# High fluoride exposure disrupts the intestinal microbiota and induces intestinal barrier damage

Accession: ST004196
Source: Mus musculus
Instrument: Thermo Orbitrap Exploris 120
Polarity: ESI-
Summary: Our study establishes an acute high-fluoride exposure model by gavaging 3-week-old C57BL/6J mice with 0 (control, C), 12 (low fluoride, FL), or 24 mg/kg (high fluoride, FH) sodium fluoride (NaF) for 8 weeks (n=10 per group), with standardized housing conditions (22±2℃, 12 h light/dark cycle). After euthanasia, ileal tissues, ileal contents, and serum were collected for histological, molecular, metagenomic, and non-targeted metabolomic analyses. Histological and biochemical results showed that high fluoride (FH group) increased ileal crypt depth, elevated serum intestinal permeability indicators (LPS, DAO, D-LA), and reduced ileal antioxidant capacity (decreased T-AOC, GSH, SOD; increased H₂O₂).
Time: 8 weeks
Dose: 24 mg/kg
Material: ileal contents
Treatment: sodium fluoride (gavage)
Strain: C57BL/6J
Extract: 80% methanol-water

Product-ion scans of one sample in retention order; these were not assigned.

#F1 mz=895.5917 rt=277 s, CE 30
M/Z:
487.2350,487.3074,443.3156,488.2378,407.2792,488.3119,425.3033
Intensity:
100,77,13,6,4,3,1

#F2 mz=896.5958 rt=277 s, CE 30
M/Z:
487.3068,487.2350,488.2374,488.3106,443.3156,444.3192,489.2366,407.2791,489.3159,408.2826
Intensity:
100,87,71,64,17,10,7,5,3,2

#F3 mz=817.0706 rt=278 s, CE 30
M/Z:
408.2823,407.2789,409.2854,425.2889,426.2929
Intensity:
100,98,12,4,4

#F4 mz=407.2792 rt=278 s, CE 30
M/Z:
407.2782,405.2642
Intensity:
100,2

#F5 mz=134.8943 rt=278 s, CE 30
M/Z:
134.8944,134.8669,134.9214
Intensity:
100,5,1

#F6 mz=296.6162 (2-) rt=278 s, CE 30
M/Z:
296.6159,96.9600,496.2722,497.2787
Intensity:
100,3,3,1

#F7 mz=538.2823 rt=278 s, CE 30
M/Z:
538.2821,152.9957,148.0435,87.0085,437.2679,490.3149
Intensity:
100,2,1,1,1,1

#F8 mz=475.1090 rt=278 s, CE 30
M/Z:
100.9334,377.1414,116.9283,359.1309,180.8902,430.2961,407.2791,341.1204,395.1521,431.2987
Intensity:
100,74,69,50,41,35,31,29,27,16

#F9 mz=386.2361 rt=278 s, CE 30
M/Z:
386.2354,386.1318,386.3665,386.3377
Intensity:
100,1,1,1

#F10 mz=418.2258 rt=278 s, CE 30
M/Z:
418.2253,304.1211
Intensity:
100,1

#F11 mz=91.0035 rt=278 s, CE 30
M/Z:
44.9981
Intensity:
100

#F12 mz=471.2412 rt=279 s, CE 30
M/Z:
471.2400,96.9600
Intensity:
100,1

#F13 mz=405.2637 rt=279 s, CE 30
M/Z:
405.2625,361.2736
Intensity:
100,1

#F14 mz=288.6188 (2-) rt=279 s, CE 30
M/Z:
288.6188,96.9600,480.2786,79.9573,481.2802
Intensity:
100,3,2,1,1

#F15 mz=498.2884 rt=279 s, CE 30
M/Z:
498.2873,498.4785,498.0941,498.4398
Intensity:
100,1,1,1

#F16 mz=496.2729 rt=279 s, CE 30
M/Z:
496.2722,89.0244
Intensity:
100,1

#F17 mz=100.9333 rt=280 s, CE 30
M/Z:
100.9333,73.0294
Intensity:
100,1

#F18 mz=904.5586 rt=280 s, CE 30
M/Z:
498.2876,499.2923,496.2700,497.2739
Intensity:
100,7,5,2

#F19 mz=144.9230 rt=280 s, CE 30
M/Z:
100.9333,101.9333,144.9230,116.9284
Intensity:
100,2,2,1

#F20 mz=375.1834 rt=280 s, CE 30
M/Z:
295.2268,183.1386,297.2333,65.9581,81.9530,63.9623,293.2115,359.1728,79.9573,193.0694
Intensity:
100,56,43,30,27,22,19,18,18,12

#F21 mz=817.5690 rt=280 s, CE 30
M/Z:
408.2808,407.2773,409.2842,406.2673,405.2638,410.2898
Intensity:
100,84,38,9,4,1

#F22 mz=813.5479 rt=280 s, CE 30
M/Z:
405.2628,406.2665,407.2762
Intensity:
100,9,5

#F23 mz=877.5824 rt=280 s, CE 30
M/Z:
471.3105,471.2408,472.3140,405.2634,469.2249
Intensity:
100,9,6,2,1

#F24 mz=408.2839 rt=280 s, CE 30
M/Z:
408.2808,96.9599,329.2323
Intensity:
100,3,1

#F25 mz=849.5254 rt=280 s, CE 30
M/Z:
405.2635,407.2791,441.2408,443.2719,408.2828,406.2656,471.2419,472.2435,442.3185,473.2395
Intensity:
100,19,18,10,8,7,5,4,4,4

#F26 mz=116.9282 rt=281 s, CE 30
M/Z:
116.9282,99.9257,73.0295
Intensity:
100,1,1

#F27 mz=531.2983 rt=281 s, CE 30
M/Z:
531.2974,59.0342
Intensity:
100,4

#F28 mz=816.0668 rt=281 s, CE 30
M/Z:
407.2776,408.2820,406.2670,405.2637
Intensity:
100,17,11,7

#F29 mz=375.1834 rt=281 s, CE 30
M/Z:
295.2268,183.1387,297.2332,65.9582,81.9537,63.9623,79.9572,293.2114,359.1726,193.0692
Intensity:
100,52,40,30,25,21,18,16,15,14

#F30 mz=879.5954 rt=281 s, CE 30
M/Z:
471.3104,472.3136,471.2415,473.3176,472.2437
Intensity:
100,18,7,6,1
